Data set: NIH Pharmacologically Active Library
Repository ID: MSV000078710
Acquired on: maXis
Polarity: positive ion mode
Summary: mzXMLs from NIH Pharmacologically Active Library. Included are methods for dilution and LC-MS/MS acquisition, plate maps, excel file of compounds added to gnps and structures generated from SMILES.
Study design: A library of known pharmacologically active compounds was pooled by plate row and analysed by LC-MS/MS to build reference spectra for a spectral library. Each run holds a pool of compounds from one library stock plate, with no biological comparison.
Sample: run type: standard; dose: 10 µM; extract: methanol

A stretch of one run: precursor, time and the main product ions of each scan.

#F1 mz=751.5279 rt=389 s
107.9653 = 39; 213.1361 = 41;
247.9548 = 39; 297.7492 = 54;
388.3437 = 65; 400.2390 = 48;
462.8868 = 53; 518.8343 = 48;
551.3199 = 54; 685.4339 = 81;
686.4333 = 55; 709.3655 = 64;
710.3775 = 100; 711.3621 = 83;
711.4030 = 45; 712.3713 = 45;
748.3326 = 47; 748.4252 = 45

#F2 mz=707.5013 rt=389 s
293.0730 = 37; 328.0995 = 48;
439.1914 = 39; 440.1960 = 56;
441.2032 = 37; 455.8017 = 38;
457.9670 = 35; 526.2638 = 35;
551.3239 = 100; 552.3312 = 35;
562.3000 = 33; 565.7648 = 38;
607.3439 = 34; 607.3984 = 65;
607.5925 = 33; 631.7992 = 36;
664.4690 = 61; 705.9124 = 37

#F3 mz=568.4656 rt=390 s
49.8970 = 7; 77.0081 = 6;
95.0897 = 6; 101.0265 = 10;
102.0928 = 50; 103.0950 = 8;
109.1016 = 8; 111.0393 = 6;
123.1175 = 25; 128.1124 = 13;
134.0925 = 6; 173.9097 = 6;
311.2947 = 100; 312.2986 = 29;
368.3508 = 93; 369.3569 = 28;
370.3526 = 7; 566.4066 = 10

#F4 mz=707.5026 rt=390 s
225.1621 = 6; 357.1680 = 6;
371.1511 = 6; 383.1385 = 12;
385.3454 = 6; 439.1681 = 7;
439.2038 = 8; 495.2669 = 10;
496.4670 = 6; 520.7631 = 6;
525.1780 = 6; 551.3238 = 10;
607.3768 = 13; 608.4150 = 6;
609.4192 = 7; 663.4372 = 8;
663.4799 = 8; 707.4925 = 100

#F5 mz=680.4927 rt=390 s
271.1577 = 16; 327.0740 = 19;
377.8264 = 16; 383.1369 = 33;
384.1391 = 26; 384.2405 = 17;
386.0841 = 19; 419.1478 = 17;
439.2072 = 73; 495.2664 = 70;
496.2741 = 31; 530.0926 = 22;
551.3169 = 100; 553.3340 = 29;
571.1843 = 18; 607.3942 = 59;
663.4389 = 24; 677.9160 = 16

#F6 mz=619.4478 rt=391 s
59.0401 = 80; 79.8831 = 69;
97.1025 = 77; 107.9695 = 98;
225.0577 = 77; 233.1278 = 84;
239.1405 = 80; 247.8673 = 74;
276.9235 = 87; 331.2257 = 74;
337.1928 = 74; 353.1997 = 77;
424.9828 = 72; 437.2321 = 100;
464.8549 = 69; 515.6843 = 70;
581.6395 = 80; 617.4168 = 75

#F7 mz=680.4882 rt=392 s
294.7281 = 32; 356.8447 = 21;
383.1421 = 48; 439.2034 = 62;
440.2055 = 41; 441.2080 = 24;
483.1573 = 22; 491.3728 = 25;
495.2667 = 100; 496.2683 = 30;
551.3214 = 53; 552.3316 = 49;
553.3318 = 23; 607.3975 = 56;
608.4069 = 36; 614.1404 = 21;
663.4473 = 24; 678.4606 = 23

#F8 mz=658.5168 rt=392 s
147.1187 = 16; 177.1116 = 18;
251.1715 = 14; 292.3480 = 15;
327.0758 = 44; 329.1715 = 16;
359.0174 = 13; 376.2305 = 13;
383.1305 = 34; 383.1654 = 13;
403.0076 = 13; 439.2042 = 100;
441.3775 = 15; 495.2568 = 61;
516.1319 = 14; 551.3298 = 41;
607.3934 = 14; 647.2818 = 16

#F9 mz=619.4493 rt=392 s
123.0747 = 79; 163.1141 = 81;
185.8806 = 86; 219.1816 = 84;
302.1650 = 100; 361.1020 = 77;
362.1731 = 82; 417.3406 = 98;
418.9971 = 98; 419.2171 = 88;
434.0074 = 82; 438.2247 = 98;
475.1931 = 79; 489.1296 = 86;
494.1959 = 81; 509.1021 = 82;
524.9455 = 79; 566.9304 = 79

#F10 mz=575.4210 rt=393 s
183.0288 = 71; 207.1383 = 73;
229.9237 = 71; 261.0577 = 76;
287.1476 = 100; 331.1677 = 81;
372.2569 = 76; 393.2125 = 71;
402.2487 = 71; 422.8027 = 73;
447.4949 = 73; 449.0962 = 85;
477.4823 = 81; 492.2113 = 69;
494.1693 = 71; 521.2765 = 78;
531.3949 = 90; 562.3618 = 71

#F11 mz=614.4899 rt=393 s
100.9525 = 42; 122.0765 = 44;
123.1233 = 38; 133.0855 = 100;
136.1190 = 41; 149.9007 = 50;
158.1500 = 41; 169.1604 = 41;
213.1334 = 41; 226.9546 = 34;
279.1436 = 35; 329.2039 = 50;
361.1906 = 46; 470.4197 = 44;
475.2061 = 55; 568.5617 = 38;
574.6334 = 43; 605.0984 = 53

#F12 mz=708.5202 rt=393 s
292.1540 = 34; 295.0835 = 38;
327.0876 = 40; 365.0346 = 42;
371.2477 = 34; 383.1456 = 35;
383.9324 = 34; 411.1793 = 37;
443.3658 = 40; 495.2589 = 100;
496.2694 = 39; 497.2643 = 33;
501.7773 = 43; 551.3363 = 53;
552.3143 = 39; 607.3865 = 52;
609.4488 = 36; 663.4484 = 45

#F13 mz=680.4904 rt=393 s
131.0835 = 17; 147.1163 = 17;
190.1679 = 17; 312.0809 = 17;
327.0617 = 42; 327.9556 = 19;
383.1429 = 94; 437.5306 = 17;
439.1988 = 41; 440.2161 = 30;
495.2662 = 100; 518.9571 = 18;
551.3284 = 72; 552.3220 = 18;
607.3936 = 47; 608.3913 = 54;
663.4650 = 21; 675.7000 = 21

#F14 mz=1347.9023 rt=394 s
251.1460 = 2; 401.1833 = 2;
558.5308 = 2; 558.7237 = 2;
576.6147 = 2; 610.2742 = 2;
638.1536 = 2; 665.4588 = 2;
685.3092 = 2; 685.4359 = 100;
685.6516 = 2; 686.4390 = 63;
686.5415 = 2; 687.4511 = 13;
688.4388 = 2; 689.4007 = 2;
746.8090 = 2; 1043.0143 = 2

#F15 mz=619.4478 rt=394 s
146.9714 = 68; 189.0415 = 70;
229.1305 = 89; 263.1197 = 65;
264.1117 = 44; 285.1946 = 86;
345.1810 = 100; 357.2130 = 51;
363.2038 = 53; 369.1260 = 72;
397.1830 = 61; 410.0861 = 58;
435.3017 = 51; 445.1442 = 58;
560.4704 = 49; 571.3172 = 58;
613.7897 = 51; 617.5182 = 77

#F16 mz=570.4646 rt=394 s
102.0875 = 64; 133.0941 = 57;
133.9749 = 71; 149.1364 = 59;
150.0858 = 80; 157.0156 = 64;
177.1052 = 80; 219.0548 = 77;
247.9328 = 62; 263.0745 = 66;
296.8775 = 100; 311.2959 = 59;
330.2879 = 66; 348.1158 = 57;
392.8594 = 79; 393.2461 = 96;
441.2391 = 71; 570.4565 = 59

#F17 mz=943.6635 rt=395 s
117.0646 = 25; 252.0837 = 23;
252.9186 = 21; 261.1443 = 22;
277.1187 = 26; 283.1246 = 24;
284.2366 = 22; 495.2567 = 23;
529.8679 = 19; 573.1312 = 20;
598.0443 = 20; 607.3817 = 21;
610.3430 = 23; 685.4271 = 100;
686.4353 = 100; 687.3876 = 19;
687.4510 = 21; 748.7084 = 19

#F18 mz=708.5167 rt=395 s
156.0320 = 31; 175.1296 = 36;
250.0968 = 31; 271.1412 = 30;
383.1262 = 69; 439.2099 = 57;
440.1987 = 39; 461.8170 = 32;
495.2636 = 89; 551.3297 = 100;
552.3253 = 48; 604.4128 = 33;
607.3857 = 56; 608.3041 = 33;
608.3984 = 42; 618.2454 = 29;
663.4537 = 50; 701.7781 = 35

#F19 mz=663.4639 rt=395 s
147.1165 = 12; 251.0446 = 14;
307.1113 = 12; 327.0800 = 44;
328.0816 = 12; 363.1747 = 7;
383.1406 = 99; 384.1448 = 33;
439.2029 = 100; 440.2063 = 45;
441.2139 = 7; 495.2653 = 97;
496.2695 = 52; 497.2655 = 9;
551.3286 = 45; 552.3331 = 23;
607.3923 = 21; 663.4658 = 20

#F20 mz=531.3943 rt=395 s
127.0364 = 62; 175.9574 = 63;
226.0591 = 100; 230.2588 = 74;
238.2548 = 63; 289.2831 = 66;
294.2124 = 71; 297.6911 = 71;
327.8259 = 63; 331.1859 = 65;
351.1976 = 86; 357.3524 = 66;
395.4558 = 69; 397.2507 = 68;
406.0257 = 74; 453.7775 = 69;
527.4520 = 72; 529.2271 = 71

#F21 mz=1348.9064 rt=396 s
447.9034 = 1; 527.8223 = 1;
548.9164 = 1; 549.4948 = 1;
579.4958 = 1; 591.9761 = 1;
608.3782 = 1; 614.8163 = 1;
635.9990 = 1; 665.4183 = 1;
685.1078 = 2; 685.4358 = 100;
686.1427 = 1; 686.4382 = 37;
687.4354 = 14; 688.4454 = 2;
876.3377 = 1; 896.6452 = 1

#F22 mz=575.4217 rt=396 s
119.0868 = 18; 128.9525 = 21;
173.1101 = 31; 175.0349 = 16;
199.0381 = 16; 238.8635 = 18;
242.8822 = 20; 331.1496 = 26;
375.2235 = 17; 388.0382 = 16;
397.1317 = 18; 400.8409 = 15;
401.2036 = 17; 405.1079 = 15;
424.2486 = 17; 510.2435 = 17;
516.3036 = 15; 575.4146 = 100

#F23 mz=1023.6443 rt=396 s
164.0636 = 23; 220.0961 = 20;
235.1224 = 27; 278.1271 = 23;
357.2509 = 24; 360.0589 = 22;
361.1833 = 72; 361.2817 = 36;
362.1864 = 38; 362.2603 = 21;
362.3815 = 20; 363.1954 = 24;
364.1872 = 30; 364.2541 = 24;
435.1526 = 24; 685.4362 = 100;
686.4029 = 58; 686.4411 = 54

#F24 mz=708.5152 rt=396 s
148.1198 = 19; 258.8116 = 17;
303.9251 = 21; 383.1474 = 25;
383.9091 = 26; 423.2981 = 20;
439.2032 = 38; 440.1991 = 42;
440.2283 = 17; 487.3354 = 30;
495.2687 = 100; 496.2764 = 39;
551.3275 = 66; 552.3176 = 20;
607.4042 = 21; 608.3865 = 39;
663.4260 = 19; 664.4705 = 19

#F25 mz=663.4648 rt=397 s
251.0437 = 17; 307.1067 = 7;
327.0774 = 44; 363.1773 = 6;
383.1400 = 85; 384.1434 = 29;
385.1457 = 6; 439.2034 = 100;
440.2066 = 39; 441.2097 = 7;
495.2665 = 89; 496.2688 = 34;
497.2704 = 8; 551.3267 = 44;
552.3329 = 21; 607.3879 = 13;
608.3868 = 6; 663.4633 = 21

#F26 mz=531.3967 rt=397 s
106.8599 = 94; 246.9627 = 100;
260.9743 = 79; 286.1235 = 75;
294.2126 = 77; 300.8590 = 72;
312.0918 = 72; 316.1519 = 83;
330.2885 = 85; 353.7874 = 72;
359.2704 = 77; 385.0997 = 83;
441.4615 = 92; 445.3087 = 79;
494.2760 = 83; 495.2632 = 96;
505.1361 = 79; 529.4382 = 74

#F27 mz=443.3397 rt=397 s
142.0669 = 6; 185.1624 = 6;
191.1410 = 6; 230.0567 = 6;
247.1066 = 7; 250.8469 = 6;
261.1223 = 6; 267.1451 = 5;
302.3418 = 5; 305.9446 = 5;
352.6736 = 6; 353.1797 = 10;
353.6676 = 6; 355.6804 = 7;
367.3926 = 7; 368.2896 = 5;
441.2984 = 5; 443.3346 = 100

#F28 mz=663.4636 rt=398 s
147.1190 = 5; 251.0447 = 7;
252.0420 = 5; 307.1109 = 7;
327.0775 = 41; 328.0802 = 6;
363.1745 = 7; 383.1389 = 48;
384.1468 = 26; 439.2048 = 100;
440.2051 = 22; 495.2643 = 92;
496.2690 = 23; 497.2757 = 5;
551.3267 = 36; 552.3329 = 13;
607.3923 = 11; 608.3884 = 5

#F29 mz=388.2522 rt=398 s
93.0698 = 47; 95.0463 = 46;
111.0434 = 39; 119.0607 = 49;
131.0835 = 39; 134.0948 = 39;
148.1115 = 100; 149.1004 = 47;
156.0868 = 41; 158.0999 = 40;
166.1248 = 44; 167.0997 = 44;
176.1096 = 69; 177.1136 = 43;
194.1122 = 68; 268.1346 = 39;
276.1227 = 91; 328.2234 = 49

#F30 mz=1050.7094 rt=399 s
114.0778 = 4; 194.1168 = 6;
212.1321 = 6; 216.1016 = 4;
276.1200 = 5; 375.1193 = 3;
386.0568 = 3; 388.1674 = 4;
388.2461 = 100; 388.3102 = 3;
388.3545 = 4; 389.2479 = 27;
389.2945 = 3; 390.2533 = 11;
484.1288 = 3; 685.4285 = 12;
686.4417 = 11; 803.4641 = 3

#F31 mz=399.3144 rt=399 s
107.0841 = 68; 115.0535 = 61;
179.9855 = 83; 210.0270 = 69;
218.1016 = 64; 251.1398 = 76;
254.1198 = 61; 262.0438 = 66;
275.8414 = 88; 284.2108 = 63;
305.0537 = 64; 309.1974 = 75;
315.1402 = 59; 316.1480 = 68;
319.8640 = 66; 324.6659 = 100;
343.1356 = 75; 397.2347 = 59

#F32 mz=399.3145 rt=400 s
109.1036 = 68; 115.0556 = 88;
117.0754 = 90; 132.0880 = 68;
138.1373 = 87; 191.1764 = 80;
205.9825 = 67; 217.1094 = 67;
224.0762 = 75; 235.8675 = 72;
264.0325 = 83; 267.0210 = 100;
270.1098 = 82; 272.1219 = 78;
305.0453 = 68; 353.6782 = 85;
384.2637 = 67; 396.3662 = 72

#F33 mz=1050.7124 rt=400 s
194.1239 = 32; 201.0986 = 28;
222.1053 = 27; 233.1306 = 29;
344.6523 = 31; 367.9109 = 27;
383.2422 = 30; 384.2871 = 31;
385.1829 = 34; 388.2409 = 100;
389.2465 = 45; 391.1806 = 28;
392.3139 = 55; 603.7474 = 29;
685.4208 = 88; 686.4146 = 62;
720.6093 = 27; 766.7490 = 37

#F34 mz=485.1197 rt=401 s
70.1036 = 54; 119.0867 = 69;
178.1583 = 83; 191.2397 = 100;
226.0409 = 73; 229.9053 = 46;
262.2583 = 67; 306.2679 = 54;
334.2241 = 58; 347.1731 = 77;
362.8018 = 46; 446.2701 = 69;
454.2011 = 69; 459.1945 = 60;
460.1503 = 48; 470.3502 = 69;
471.3262 = 56; 479.2318 = 56

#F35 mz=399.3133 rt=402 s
44.9975 = 35; 75.8717 = 29;
123.1541 = 32; 131.0857 = 34;
145.8924 = 30; 147.1198 = 39;
208.0328 = 29; 240.8946 = 41;
241.9863 = 30; 262.0619 = 33;
266.0819 = 28; 269.1065 = 36;
283.2618 = 34; 286.0119 = 32;
292.0891 = 41; 321.9816 = 34;
342.0229 = 40; 399.3098 = 100

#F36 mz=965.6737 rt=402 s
212.2363 = 10; 220.9530 = 9;
283.2786 = 11; 299.2174 = 9;
304.1434 = 10; 304.2936 = 9;
335.2655 = 9; 587.5626 = 9;
652.6595 = 11; 663.4476 = 11;
675.2804 = 9; 684.0858 = 9;
685.3491 = 14; 685.4316 = 100;
685.6639 = 14; 686.4305 = 19;
687.4289 = 20; 815.6271 = 11

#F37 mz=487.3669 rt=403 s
141.8863 = 77; 184.1693 = 72;
190.1732 = 64; 203.0876 = 75;
224.0195 = 59; 234.1739 = 90;
274.9559 = 72; 277.0655 = 100;
287.0798 = 59; 288.8157 = 56;
315.0409 = 66; 319.1414 = 57;
350.2130 = 72; 380.2477 = 61;
381.2574 = 75; 429.1362 = 57;
433.1116 = 64; 472.2122 = 90

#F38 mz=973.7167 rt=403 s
269.8694 = 15; 306.8985 = 15;
309.1884 = 21; 311.1389 = 14;
311.2574 = 76; 312.2745 = 26;
312.3161 = 15; 313.2621 = 13;
439.2010 = 23; 457.3153 = 14;
474.2688 = 13; 590.8475 = 16;
685.2468 = 15; 685.4288 = 100;
686.4331 = 69; 687.4385 = 17;
706.1235 = 16; 787.4149 = 13

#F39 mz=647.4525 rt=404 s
193.0522 = 17; 294.1505 = 18;
299.1277 = 24; 310.9073 = 17;
327.0727 = 19; 331.2107 = 24;
341.1877 = 19; 413.2719 = 18;
414.2759 = 26; 424.1988 = 20;
431.3076 = 21; 435.7832 = 17;
509.3215 = 18; 570.3610 = 18;
586.5931 = 20; 616.3906 = 18;
641.4001 = 19; 647.4439 = 100

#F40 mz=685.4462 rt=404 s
200.1457 = 57; 384.1443 = 45;
410.9608 = 56; 421.7796 = 47;
437.2012 = 45; 496.2758 = 75;
522.7537 = 48; 548.5333 = 46;
581.8258 = 47; 583.8198 = 45;
583.8871 = 51; 596.8714 = 52;
599.5926 = 45; 643.3876 = 73;
682.0880 = 68; 682.4123 = 49;
682.9288 = 100; 683.4869 = 75

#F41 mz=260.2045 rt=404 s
65.8846 = 12; 98.9448 = 12;
103.9804 = 10; 156.0816 = 11;
186.0893 = 12; 204.1327 = 18;
215.1325 = 13; 217.1471 = 13;
228.0140 = 11; 228.1437 = 11;
229.1482 = 23; 230.1556 = 33;
230.1830 = 15; 235.1160 = 23;
243.8919 = 15; 244.1695 = 100;
245.1755 = 41; 246.1783 = 21

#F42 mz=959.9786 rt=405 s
158.9643 = 19; 226.9483 = 21;
264.9272 = 17; 275.1012 = 21;
297.2581 = 22; 299.2132 = 18;
300.2027 = 24; 301.1444 = 21;
302.2477 = 17; 324.2103 = 17;
381.1836 = 18; 607.4058 = 17;
633.4357 = 17; 685.4324 = 100;
686.4482 = 29; 687.4526 = 25;
704.4533 = 17; 906.8519 = 17

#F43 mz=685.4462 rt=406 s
248.9276 = 32; 251.0580 = 34;
384.1404 = 35; 422.1075 = 41;
440.2014 = 50; 441.2041 = 68;
496.2823 = 52; 497.2669 = 73;
508.2810 = 34; 535.9333 = 33;
539.5656 = 33; 553.3331 = 84;
601.1104 = 33; 669.4086 = 34;
673.0129 = 36; 674.9506 = 36;
683.4338 = 100; 683.5872 = 33

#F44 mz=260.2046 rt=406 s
109.9703 = 15; 115.0088 = 20;
131.0904 = 15; 170.8135 = 14;
200.1912 = 18; 203.1362 = 16;
214.9709 = 15; 216.9540 = 16;
228.1427 = 33; 229.1475 = 20;
230.1554 = 32; 231.1598 = 16;
234.9578 = 16; 243.1181 = 20;
244.1720 = 73; 245.1703 = 53;
246.1813 = 15; 260.2014 = 100

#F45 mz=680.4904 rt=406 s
147.1176 = 18; 307.1180 = 16;
327.0720 = 18; 363.1778 = 15;
383.1428 = 79; 439.2041 = 75;
440.2099 = 38; 441.2029 = 24;
495.2645 = 100; 496.2708 = 40;
551.3286 = 88; 552.3292 = 16;
553.3322 = 18; 607.3848 = 77;
608.3955 = 51; 663.4563 = 21;
677.4799 = 17; 678.4703 = 17

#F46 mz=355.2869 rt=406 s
99.0618 = 23; 109.0996 = 18;
133.0690 = 12; 145.0980 = 18;
174.0910 = 15; 174.1382 = 11;
184.9755 = 20; 186.0951 = 19;
207.0840 = 23; 267.1808 = 23;
268.1609 = 15; 277.7987 = 7;
303.1763 = 22; 303.2075 = 19;
314.1520 = 12; 338.9165 = 17;
355.2841 = 100

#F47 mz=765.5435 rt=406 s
108.0772 = 47; 144.9302 = 53;
184.0806 = 72; 301.1351 = 44;
303.2352 = 50; 309.1172 = 44;
310.2240 = 54; 346.7918 = 60;
403.1356 = 58; 434.7378 = 45;
448.7507 = 45; 685.4347 = 67;
686.4304 = 100; 687.4016 = 45;
687.4412 = 51; 710.8027 = 58;
715.6769 = 47; 761.5730 = 47

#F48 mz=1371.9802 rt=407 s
226.9428 = 9; 296.3604 = 8;
495.2679 = 14; 496.2977 = 9;
549.4764 = 9; 551.3327 = 56;
558.7668 = 9; 605.9559 = 9;
607.3964 = 33; 608.3928 = 27;
663.4573 = 100; 664.4501 = 49;
669.8773 = 10; 685.4496 = 12;
705.9505 = 9; 708.5075 = 14;
709.3495 = 10; 709.5109 = 14

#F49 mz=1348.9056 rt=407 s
665.4571 = 1; 685.4355 = 100;
686.4401 = 40; 687.4435 = 11;
688.4473 = 2; 703.4416 = 1

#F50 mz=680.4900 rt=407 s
327.0804 = 21; 383.1376 = 12;
384.1399 = 19; 385.3811 = 10;
439.1999 = 45; 439.2563 = 11;
440.2062 = 14; 495.2650 = 81;
496.2646 = 56; 551.3305 = 52;
552.3345 = 24; 553.3397 = 11;
607.3901 = 37; 608.3996 = 19;
663.4380 = 12; 677.4857 = 100;
678.3523 = 10; 678.4820 = 44

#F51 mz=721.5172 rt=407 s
137.1055 = 6; 158.0901 = 8;
158.9722 = 8; 216.9248 = 6;
250.1791 = 6; 303.6687 = 8;
348.1610 = 7; 383.1453 = 7;
439.2019 = 14; 495.2602 = 13;
496.2596 = 13; 551.3317 = 14;
607.3936 = 8; 676.2855 = 6;
682.4276 = 6; 685.4341 = 100;
687.4541 = 7; 697.1840 = 6

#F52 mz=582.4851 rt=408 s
102.0921 = 30; 117.0412 = 15;
128.0998 = 13; 139.9187 = 13;
220.9297 = 15; 221.9664 = 17;
311.2922 = 60; 312.3037 = 26;
313.3031 = 17; 356.8939 = 14;
368.2935 = 14; 368.3514 = 100;
369.3536 = 47; 394.3635 = 19;
427.6872 = 17; 481.6802 = 17;
546.2808 = 15; 580.9826 = 17

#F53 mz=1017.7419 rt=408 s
146.0345 = 8; 182.1308 = 8;
200.9608 = 8; 202.1900 = 8;
209.0881 = 9; 334.9966 = 8;
338.3453 = 8; 350.2400 = 9;
351.1830 = 8; 353.1877 = 12;
355.2818 = 100; 356.2839 = 30;
359.2129 = 10; 482.3269 = 8;
540.6713 = 8; 685.4398 = 25;
686.4475 = 12; 791.2248 = 8

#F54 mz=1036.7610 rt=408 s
130.9902 = 9; 216.9248 = 9;
233.0793 = 9; 276.9436 = 9;
371.1791 = 9; 372.9950 = 11;
373.2372 = 9; 374.3021 = 100;
375.1762 = 14; 375.2647 = 16;
375.3068 = 22; 378.0861 = 11;
569.1510 = 9; 685.4370 = 27;
686.4583 = 16; 701.3871 = 11;
720.4238 = 10; 814.5208 = 10

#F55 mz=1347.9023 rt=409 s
607.3792 = 1; 608.3896 = 1;
663.4344 = 2; 664.4630 = 1;
685.4350 = 100; 686.4385 = 39;
687.4403 = 11; 688.4460 = 2

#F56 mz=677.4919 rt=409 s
327.0643 = 10; 347.2324 = 12;
383.1365 = 40; 384.1489 = 12;
391.1845 = 8; 432.2342 = 13;
439.1996 = 50; 461.3849 = 10;
495.2653 = 100; 496.2682 = 11;
497.3151 = 8; 545.0198 = 10;
551.2498 = 9; 551.3274 = 64;
552.3321 = 18; 607.3834 = 60;
608.3911 = 10; 663.4471 = 12

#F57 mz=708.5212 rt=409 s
180.8997 = 23; 183.0529 = 22;
274.1810 = 23; 297.2102 = 21;
383.1446 = 34; 439.2063 = 81;
440.2024 = 64; 495.2636 = 100;
496.2661 = 96; 500.0574 = 22;
551.3267 = 62; 551.4694 = 22;
552.3348 = 31; 553.3405 = 40;
607.3909 = 28; 608.3939 = 28;
663.4530 = 25; 687.4629 = 28

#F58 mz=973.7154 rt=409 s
190.7968 = 18; 243.9408 = 20;
243.9749 = 18; 270.8397 = 20;
310.2164 = 19; 311.2558 = 73;
312.2574 = 76; 313.2596 = 22;
314.1956 = 18; 383.1057 = 21;
470.7863 = 18; 480.9150 = 21;
685.2887 = 19; 685.4351 = 100;
686.4360 = 87; 686.5137 = 23;
726.4606 = 25; 916.4310 = 21

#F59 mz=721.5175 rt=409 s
123.1099 = 5; 258.2672 = 6;
264.1440 = 5; 275.1574 = 5;
337.2436 = 5; 358.1802 = 5;
363.1696 = 5; 439.2065 = 16;
495.2722 = 22; 495.6610 = 5;
496.2625 = 14; 551.3107 = 7;
607.3840 = 13; 663.4247 = 5;
685.4341 = 100; 685.5336 = 9;
686.4437 = 9; 721.5106 = 11

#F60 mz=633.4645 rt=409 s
82.0463 = 81; 136.0702 = 75;
166.9259 = 85; 169.0179 = 79;
297.1759 = 68; 376.1566 = 79;
414.9326 = 91; 464.0779 = 94;
488.8123 = 100; 503.3876 = 64;
566.7877 = 62; 583.3441 = 72;
598.9838 = 75; 608.0143 = 83;
620.6030 = 74; 628.3669 = 74;
630.5190 = 68; 631.4239 = 64

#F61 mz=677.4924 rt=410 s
204.1467 = 16; 251.0423 = 21;
327.0681 = 31; 383.1381 = 23;
384.1305 = 12; 387.3946 = 14;
439.1992 = 60; 440.1987 = 22;
495.2637 = 100; 496.2724 = 18;
551.3228 = 64; 552.3350 = 27;
607.3816 = 57; 608.3886 = 16;
649.3884 = 13; 663.4556 = 16;
664.4598 = 15; 673.4344 = 15

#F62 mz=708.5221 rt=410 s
175.0292 = 16; 325.0240 = 18;
327.0740 = 15; 345.1878 = 15;
392.8194 = 15; 439.1995 = 33;
440.2110 = 28; 440.3902 = 16;
495.2670 = 100; 496.2674 = 18;
551.3279 = 60; 552.3373 = 30;
553.3211 = 15; 607.3933 = 50;
608.3899 = 20; 611.3603 = 15;
663.4491 = 27; 664.4586 = 22

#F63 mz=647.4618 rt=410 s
100.1002 = 80; 115.9666 = 98;
139.0790 = 100; 183.0123 = 65;
189.0713 = 63; 199.0995 = 63;
211.0634 = 70; 254.0717 = 75;
274.9623 = 62; 294.1298 = 65;
344.0499 = 60; 440.4737 = 73;
442.2926 = 80; 449.7830 = 53;
480.2818 = 62; 535.3248 = 77;
536.3373 = 58; 645.3777 = 57

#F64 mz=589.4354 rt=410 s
135.1128 = 7; 186.9563 = 8;
202.0082 = 6; 221.8204 = 8;
244.8521 = 6; 312.2420 = 6;
313.0373 = 7; 347.3544 = 8;
393.2021 = 6; 394.2170 = 6;
414.1136 = 7; 487.3363 = 6;
511.3849 = 5; 523.8551 = 8;
536.4266 = 5; 545.3680 = 12;
587.9334 = 7; 589.4270 = 100

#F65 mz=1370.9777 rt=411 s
379.9719 = 10; 495.2699 = 21;
495.3636 = 9; 525.8431 = 10;
551.3224 = 37; 607.3970 = 48;
608.3955 = 15; 663.4471 = 100;
664.4532 = 36; 685.4196 = 11;
702.4080 = 22; 704.4172 = 10;
708.4848 = 14; 708.5040 = 17;
708.5192 = 18; 709.3899 = 11;
709.5137 = 14; 1164.3096 = 10

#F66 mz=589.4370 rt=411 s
115.0705 = 3; 130.1644 = 4;
135.0482 = 3; 152.0427 = 3;
170.0363 = 3; 187.1579 = 4;
259.0995 = 4; 285.8234 = 3;
336.0275 = 3; 393.2065 = 3;
394.2056 = 3; 401.7295 = 3;
404.3546 = 3; 458.3460 = 3;
495.6565 = 3; 554.8303 = 3;
555.5900 = 3; 589.4286 = 100

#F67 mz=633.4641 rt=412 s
133.0848 = 77; 133.1032 = 98;
226.9514 = 92; 245.1078 = 88;
258.8977 = 83; 282.1608 = 75;
336.9658 = 79; 437.2346 = 69;
460.8891 = 79; 497.3018 = 77;
497.4615 = 73; 498.7942 = 75;
545.3636 = 90; 591.4622 = 85;
595.3166 = 92; 605.4013 = 83;
629.3226 = 100; 631.3988 = 83

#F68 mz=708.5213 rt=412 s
131.0902 = 17; 322.0387 = 17;
381.1837 = 15; 383.1410 = 30;
385.1740 = 15; 439.1984 = 62;
440.2188 = 18; 451.7484 = 17;
495.2654 = 100; 496.2703 = 26;
551.3290 = 49; 552.3113 = 24;
553.3315 = 30; 607.3897 = 23;
608.4022 = 33; 609.3909 = 15;
663.4510 = 19; 664.4570 = 25

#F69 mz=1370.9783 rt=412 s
352.8888 = 12; 394.1700 = 11;
495.2563 = 23; 495.2904 = 11;
496.2659 = 12; 497.0222 = 12;
551.3262 = 39; 552.3262 = 42;
588.9620 = 13; 607.3864 = 50;
607.7346 = 11; 608.3802 = 40;
663.4529 = 100; 664.4536 = 27;
665.4749 = 17; 685.4318 = 16;
703.4030 = 16; 708.5088 = 40

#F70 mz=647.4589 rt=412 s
107.9694 = 15; 193.1186 = 14;
226.9484 = 16; 232.9239 = 12;
310.2164 = 13; 315.1046 = 13;
335.2290 = 13; 350.1536 = 14;
363.0823 = 16; 374.9378 = 13;
423.2075 = 14; 438.8716 = 14;
511.2414 = 13; 513.4804 = 13;
535.2981 = 14; 535.3273 = 13;
536.3179 = 15; 647.4547 = 100

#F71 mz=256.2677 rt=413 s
93.0699 = 73; 102.0958 = 98;
107.0863 = 75; 117.9602 = 68;
128.0682 = 73; 130.1215 = 73;
135.8244 = 88; 137.1638 = 97;
145.0141 = 71; 149.1269 = 100;
153.9188 = 80; 156.0830 = 95;
158.0951 = 71; 170.1015 = 73;
175.8734 = 71; 182.0610 = 80;
185.1245 = 78; 225.1415 = 95

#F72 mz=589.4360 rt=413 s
108.0855 = 68; 121.0672 = 75;
225.0310 = 59; 226.9309 = 78;
240.9137 = 57; 278.8680 = 75;
280.1691 = 68; 325.8293 = 74;
368.7634 = 68; 372.1536 = 72;
389.2274 = 78; 444.9812 = 75;
526.6164 = 71; 553.3744 = 69;
567.2059 = 63; 574.8535 = 63;
576.3290 = 63; 587.4013 = 100

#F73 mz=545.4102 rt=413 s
98.9846 = 71; 107.9696 = 86;
123.1146 = 84; 140.1401 = 60;
173.1103 = 89; 173.9256 = 68;
255.2095 = 67; 285.1514 = 67;
292.2155 = 73; 328.9190 = 60;
355.3840 = 63; 359.3194 = 71;
386.1042 = 59; 486.2644 = 100;
503.3127 = 65; 537.6581 = 67;
538.2582 = 70; 543.3943 = 75

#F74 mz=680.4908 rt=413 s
307.0993 = 12; 327.0823 = 33;
383.1387 = 27; 425.6768 = 9;
439.2046 = 63; 440.2058 = 29;
495.2693 = 100; 496.2687 = 43;
497.2756 = 12; 551.3204 = 84;
552.3265 = 16; 554.3393 = 11;
607.3897 = 63; 608.3851 = 30;
663.4538 = 17; 664.4379 = 11;
677.4833 = 20; 678.4951 = 12
